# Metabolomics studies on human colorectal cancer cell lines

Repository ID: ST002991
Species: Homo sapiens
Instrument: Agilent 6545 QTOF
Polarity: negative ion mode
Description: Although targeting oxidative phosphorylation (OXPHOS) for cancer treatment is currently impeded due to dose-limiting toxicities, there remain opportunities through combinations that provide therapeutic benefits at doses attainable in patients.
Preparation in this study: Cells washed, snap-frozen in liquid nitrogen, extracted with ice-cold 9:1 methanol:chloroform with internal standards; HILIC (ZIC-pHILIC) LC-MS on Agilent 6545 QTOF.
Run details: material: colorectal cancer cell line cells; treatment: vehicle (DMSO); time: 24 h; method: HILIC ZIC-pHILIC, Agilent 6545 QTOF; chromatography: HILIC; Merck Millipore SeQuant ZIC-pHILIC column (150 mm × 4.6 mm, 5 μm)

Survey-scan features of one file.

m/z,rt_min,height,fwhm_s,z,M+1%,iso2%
322.088,16.59,2.2e3,22,-,-,-
228.116,16.60,7.5e3,22,-,-,-
262.087,16.60,6.7e3,21,-,-,-
141.067,16.60,4.8e3,20,-,-,-
87.057,16.60,4.6e3,18,-,-,-
242.097,16.60,4.1e3,21,-,-,-
171.003,16.60,3.4e3,6,-,-,-
410.049,16.60,3.2e3,18,-,-,-
155.098,16.60,3.1e3,22,-,-,-
659.142,16.60,2.8e3,5,-,-,-
199.090,16.60,2.7e3,19,-,-,-
494.124,16.60,2.6e3,16,-,-,-
288.994,16.60,2.1e3,20,-,-,-
260.107,16.61,6.6e3,13,-,-,-
197.056,16.61,5.3e3,23,-,-,-
295.023,16.61,3.4e3,15,-,-,-
216.116,16.61,2.3e3,14,-,-,-
210.088,16.62,8.9e3,20,-,-,-
184.109,16.62,4.5e3,22,-,-,-
216.098,16.62,4.1e3,22,-,-,-
205.052,16.62,3.4e3,30,-,-,-
231.002,16.62,2.8e3,5,-,-,-
205.070,16.62,2.4e3,33,-,-,-
293.177,16.62,2.1e3,6,-,-,-
288.084,16.63,8.8e3,22,-,-,-
210.106,16.63,4.4e3,20,-,-,-
112.040,16.63,3.4e3,21,-,-,-
226.082,16.63,3.0e3,21,-,-,-
229.101,16.63,2.8e3,20,-,-,-
261.072,16.65,7.7e3,18,-,-,-
198.088,16.65,5.2e3,21,-,-,-
197.073,16.65,2.8e3,22,-,-,-
328.904,16.65,2.5e3,30,-,-,-
330.999,16.65,2.3e3,7,-,-,-
181.078,16.65,2.1e3,21,-,-,-
273.111,16.66,6.6e3,22,-,-,-
130.062,16.66,5.8e3,24,-,-,-
261.091,16.66,4.9e3,20,-,-,-
262.105,16.66,3.4e3,7,-,-,-
243.081,16.66,3.1e3,11,-,-,-
529.044,16.66,2.8e3,19,-,-,-
1147.265,16.66,2.6e3,11,1,56,-
171.000,16.66,2.3e3,9,-,-,-
160.023,16.67,5.2e3,20,-,-,-
468.127,16.67,3.8e3,18,-,-,-
796.224,16.68,8.3e3,11,1,34,-
818.205,16.68,6.1e3,11,1,38,21
1125.284,16.68,3.2e3,9,1,55,-
181.061,16.68,3.0e3,24,-,-,-
206.030,16.68,2.8e3,14,-,-,-
490.143,16.68,2.3e3,12,-,-,-
200.056,16.68,2.2e3,21,-,-,-
243.062,16.69,4.3e3,21,-,-,-
310.078,16.69,4.0e3,22,-,-,-
862.166,16.69,3.0e3,11,-,-,-
435.106,16.69,3.0e3,5,-,-,-
130.076,16.69,2.8e3,13,-,-,-
162.039,16.70,1.0e4,16,-,-,-
840.185,16.70,4.7e3,9,1,37,-
310.124,16.70,3.0e3,14,-,-,-
206.012,16.71,5.6e3,14,-,-,-
204.052,16.72,3.5e3,18,-,-,-
468.152,16.72,2.2e3,5,-,-,-
1023.249,16.72,2.2e3,10,1,49,-
533.105,16.74,3.9e3,11,-,-,-
189.034,16.74,2.5e3,7,-,-,-
979.287,16.74,2.3e3,8,-,-,-
489.141,16.75,1.0e4,12,-,-,-
694.186,16.75,4.3e3,10,1,40,-
295.092,16.75,3.2e3,12,-,-,-
1001.268,16.75,2.7e3,9,1,47,-
329.118,16.75,2.2e3,8,-,-,-
170.996,16.75,2.1e3,7,-,-,-
511.123,16.76,8.2e3,12,1,26,-
313.127,16.76,2.5e3,12,-,-,-
265.082,16.77,5.7e3,18,-,-,-
258.940,16.77,2.9e3,7,-,-,-
366.130,16.78,7.0e3,7,-,-,-
265.101,16.78,3.0e3,11,-,-,-
175.024,16.78,2.6e3,14,-,-,-
716.168,16.78,2.5e3,8,-,-,-
180.952,16.79,4.6e3,18,-,-,-
418.097,16.79,2.4e3,5,-,-,-
672.205,16.79,2.2e3,9,-,-,-
368.130,16.80,4.3e3,32,-,-,-
245.062,16.80,3.6e3,19,-,-,-
174.963,16.81,3.7e3,7,-,-,-
118.952,16.81,3.5e3,12,-,-,-
548.189,16.83,3.2e3,11,-,-,-
226.048,16.83,2.2e3,24,-,-,-
122.998,16.84,9.3e3,20,-,-,-
86.011,16.84,3.1e3,9,-,-,-
449.105,16.84,2.3e3,12,-,-,-
280.035,16.85,6.4e3,13,-,-,-
174.948,16.85,6.4e3,7,-,-,-
280.054,16.85,3.0e3,11,-,-,-
327.133,16.85,2.6e3,34,-,-,-
60.994,16.87,7.1e3,18,-,-,-
695.240,16.87,2.9e3,13,1,37,-
123.993,16.88,9.7e3,20,-,-,-
152.012,16.88,6.9e3,20,-,-,-
152.027,16.88,4.0e3,18,-,-,-
534.158,16.88,3.6e3,11,-,-,-
326.031,16.88,2.7e3,21,-,-,-
288.071,16.88,2.6e3,4,-,-,-
373.081,16.89,2.6e3,62,-,-,-
427.124,16.89,2.4e3,15,-,-,-
111.001,16.89,2.4e3,32,-,-,-
177.056,16.90,1.0e4,18,-,-,-
167.051,16.90,7.7e3,12,-,-,-
351.092,16.92,5.4e3,16,-,-,-
366.130,16.92,4.6e3,20,-,-,-
61.004,16.93,3.5e3,21,-,-,-
351.114,16.93,2.8e3,14,-,-,-
417.094,16.94,7.9e3,3,1,28,-
864.276,16.94,4.0e3,10,1,35,-
1033.309,16.94,2.6e3,11,1,41,-
219.051,16.94,2.3e3,16,-,-,-
329.112,16.95,9.6e3,16,1,20,-
659.227,16.95,3.2e3,11,-,-,-
231.005,16.95,2.8e3,11,-,-,-
100.053,16.95,2.4e3,25,-,-,-
681.211,16.96,6.3e3,13,1,32,-
703.193,16.97,3.3e3,15,1,36,-
329.131,16.98,4.9e3,4,-,-,-
104.061,16.98,2.3e3,25,-,-,-
1055.292,16.98,2.1e3,8,-,-,-
328.127,16.99,4.5e3,16,-,-,-
193.035,16.99,2.3e3,18,-,-,-
300.069,17.01,6.3e3,20,-,-,-
850.246,17.01,4.4e3,11,1,36,-
417.094,17.02,7.8e3,3,-,-,-
1067.044,17.02,6.6e3,21,-,-,-
520.129,17.02,6.6e3,15,1,32,-
667.180,17.02,4.2e3,13,-,-,-
293.118,17.03,9.0e3,16,1,15,-
498.146,17.03,4.3e3,14,-,-,-
191.055,17.03,3.8e3,24,-,-,-
85.041,17.03,3.2e3,63,-,-,-
872.227,17.04,3.6e3,11,-,-,-
85.030,17.05,5.7e3,37,-,-,-
294.101,17.05,2.1e3,17,-,-,-
168.043,17.06,8.9e3,26,-,-,-
689.163,17.06,5.9e3,12,-,-,-
129.019,17.06,4.7e3,29,-,-,-
519.143,17.06,2.5e3,18,-,-,-
292.114,17.07,9.4e3,18,-,-,-
100.041,17.07,4.4e3,24,-,-,-
86.025,17.07,3.1e3,24,-,-,-
418.098,17.07,2.9e3,7,-,-,-
688.177,17.07,2.4e3,15,-,-,-
542.109,17.07,2.1e3,17,-,-,-
292.133,17.08,4.6e3,20,-,-,-
711.144,17.08,2.9e3,13,-,-,-
337.083,17.10,7.6e3,14,-,-,-
359.044,17.11,9.9e3,13,1,20,-
359.065,17.11,5.1e3,14,1,21,-
130.065,17.11,3.2e3,11,-,-,-
506.096,17.11,2.9e3,11,-,-,-
528.080,17.12,4.3e3,11,-,-,-
550.059,17.12,2.2e3,11,-,-,-
314.116,17.13,8.7e3,20,-,-,-
130.051,17.13,7.5e3,18,-,-,-
320.010,17.13,2.7e3,18,-,-,-
639.018,17.13,2.4e3,14,-,-,-
320.029,17.13,2.1e3,5,-,-,-
336.099,17.14,4.1e3,7,-,-,-
617.044,17.14,3.8e3,9,-,-,-
595.055,17.14,3.5e3,14,-,-,-
361.006,17.15,4.4e3,18,-,-,-
527.094,17.15,3.0e3,14,-,-,-
560.897,17.16,8.0e3,9,-,-,-
484.059,17.16,4.3e3,11,-,-,-
336.078,17.17,7.1e3,15,-,-,-
315.024,17.17,4.9e3,11,-,-,-
315.043,17.17,3.1e3,10,-,-,-
271.059,17.17,2.8e3,11,-,-,-
208.021,17.17,2.1e3,32,-,-,-
504.128,17.19,3.1e3,12,-,-,-
506.039,17.19,2.9e3,9,-,-,-
293.041,17.20,8.7e3,12,-,-,-
484.065,17.20,3.2e3,7,-,-,-
156.030,17.21,5.3e3,20,-,-,-
156.045,17.21,2.7e3,22,-,-,-
293.060,17.22,4.8e3,12,-,-,-
108.013,17.22,4.0e3,23,-,-,-
116.929,17.22,2.3e3,18,-,-,-
120.053,17.23,3.6e3,11,-,-,-
335.093,17.23,3.5e3,13,-,-,-
616.058,17.23,2.8e3,16,-,-,-
301.064,17.23,2.7e3,9,-,-,-
82.030,17.23,2.2e3,23,-,-,-
271.080,17.23,2.2e3,9,-,-,-
594.071,17.23,2.2e3,15,-,-,-
101.072,17.24,7.4e3,24,-,-,-
270.096,17.24,5.5e3,13,-,-,-
101.085,17.24,3.9e3,24,-,-,-
361.027,17.24,2.3e3,7,-,-,-
460.108,17.24,2.2e3,11,-,-,-
167.059,17.27,7.9e3,17,-,-,-
